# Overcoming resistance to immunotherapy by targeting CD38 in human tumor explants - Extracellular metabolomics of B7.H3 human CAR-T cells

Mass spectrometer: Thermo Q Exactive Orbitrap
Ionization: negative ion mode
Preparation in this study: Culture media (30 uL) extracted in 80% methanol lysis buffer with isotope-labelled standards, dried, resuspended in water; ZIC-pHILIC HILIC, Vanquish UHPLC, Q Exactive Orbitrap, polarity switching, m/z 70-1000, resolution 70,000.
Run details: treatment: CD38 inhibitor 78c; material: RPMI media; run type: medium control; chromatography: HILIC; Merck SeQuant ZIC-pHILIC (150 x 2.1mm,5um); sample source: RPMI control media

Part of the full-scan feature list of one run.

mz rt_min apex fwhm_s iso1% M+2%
254.894 12.19 5.3e5 11 - -
175.937 12.19 3.7e5 9 - -
176.933 12.19 3.2e5 11 - -
293.175 12.21 2.3e6 211 - -
176.916 12.21 1.4e6 11 - -
195.926 12.21 1.3e6 9 - -
97.959 12.21 1.1e6 11 - -
134.916 12.21 3.7e5 13 - -
280.890 12.21 3.0e5 11 - -
272.040 12.21 2.7e5 12 - -
218.905 12.23 7.3e5 15 - -
292.894 12.23 6.4e5 9 - -
310.956 12.23 3.2e5 9 - -
138.970 12.25 1.7e6 11 - -
288.986 12.25 1.6e6 11 9 7
314.863 12.25 1.2e6 12 13 24
314.876 12.25 6.4e5 13 - -
217.015 12.25 5.0e5 11 - -
96.984 12.25 2.6e5 11 - -
293.996 12.26 1.8e6 12 - -
136.940 12.26 4.5e5 14 - -
434.812 12.26 4.4e5 13 - -
391.032 12.26 3.0e5 13 - -
336.858 12.28 1.5e6 17 - -
212.989 12.28 7.7e5 14 - -
230.999 12.28 6.8e5 15 16 18
456.807 12.28 5.0e5 17 - -
272.077 12.28 4.9e5 14 - -
296.972 12.28 4.4e5 9 - -
126.988 12.28 3.0e5 12 - -
83.014 12.30 2.7e5 161 - -
87.009 12.32 1.2e6 20 - -
191.010 12.32 9.4e5 15 - -
191.026 12.32 8.1e5 14 10 -
98.025 12.32 3.3e5 313 - -
363.037 12.34 8.0e5 12 15 -
372.970 12.36 2.0e6 11 16 6
371.974 12.36 5.0e5 9 - -
218.944 12.36 4.3e5 9 - -
127.003 12.38 4.0e5 18 - -
175.024 12.40 7.2e5 11 7 -
205.035 12.40 4.4e5 12 - -
177.004 12.40 3.0e5 20 - -
113.024 12.42 1.3e6 46 - -
381.048 12.42 5.7e5 22 16 -
137.024 12.42 4.2e5 20 - -
387.057 12.42 3.0e5 14 17 -
237.124 12.44 1.3e6 171 - -
335.062 12.46 3.1e5 58 - -
163.025 12.48 5.5e5 21 - -
277.056 12.48 4.4e5 14 12 -
321.046 12.50 1.7e6 13 12 -
259.045 12.50 4.9e5 14 13 -
365.036 12.50 3.9e5 13 16 -
261.025 12.56 7.5e5 14 11 -
305.047 12.56 6.4e5 16 - -
285.154 12.56 5.8e5 13 12 -
317.062 12.62 9.4e5 14 12 -
174.947 12.64 4.4e5 46 - -
207.014 12.64 4.2e5 5 - -
89.024 12.68 2.7e6 78 - -
100.985 12.68 7.6e5 69 - -
208.934 12.70 1.4e6 56 - -
244.997 12.70 2.7e5 11 - -
311.001 12.72 2.9e5 12 - -
313.004 12.76 2.8e5 64 - -
319.030 12.78 1.2e6 14 12 -
333.046 12.78 6.4e5 25 14 -
286.911 12.80 4.4e5 50 - -
210.931 12.81 5.8e5 52 - -
159.114 12.81 5.4e5 18 10 -
336.898 12.91 3.8e5 54 26 17
147.030 12.93 1.4e6 14 6 -
359.025 12.93 3.0e5 14 19 -
307.064 12.93 2.6e5 13 - -
261.025 13.03 9.6e5 20 12 -
96.969 13.09 1.9e6 27 - -
113.024 13.09 1.1e6 137 - -
298.913 13.13 2.7e5 79 23 -
381.031 13.17 7.6e5 13 13 -
117.986 13.17 6.3e5 18 - -
276.931 13.17 3.2e5 86 - -
162.960 13.25 2.6e5 73 - -
240.053 13.29 3.8e5 9 - -
272.883 13.31 2.7e5 21 - -
194.905 13.33 1.2e6 74 - -
323.146 13.33 4.6e5 15 16 -
485.198 13.35 4.0e5 15 20 -
231.014 13.39 4.0e5 15 10 -
159.030 13.39 4.0e5 15 - -
321.046 13.39 2.8e5 14 - -
94.993 13.39 2.6e5 69 - -
204.999 13.48 2.5e5 15 - -
100.985 13.50 7.8e5 15 - -
185.090 13.50 7.1e5 20 - -
291.054 13.50 2.6e5 21 - -
298.056 13.52 3.6e5 13 17 -
161.009 13.52 3.2e5 33 - -
203.088 13.52 2.9e5 22 - -
313.185 13.54 1.8e6 20 14 -
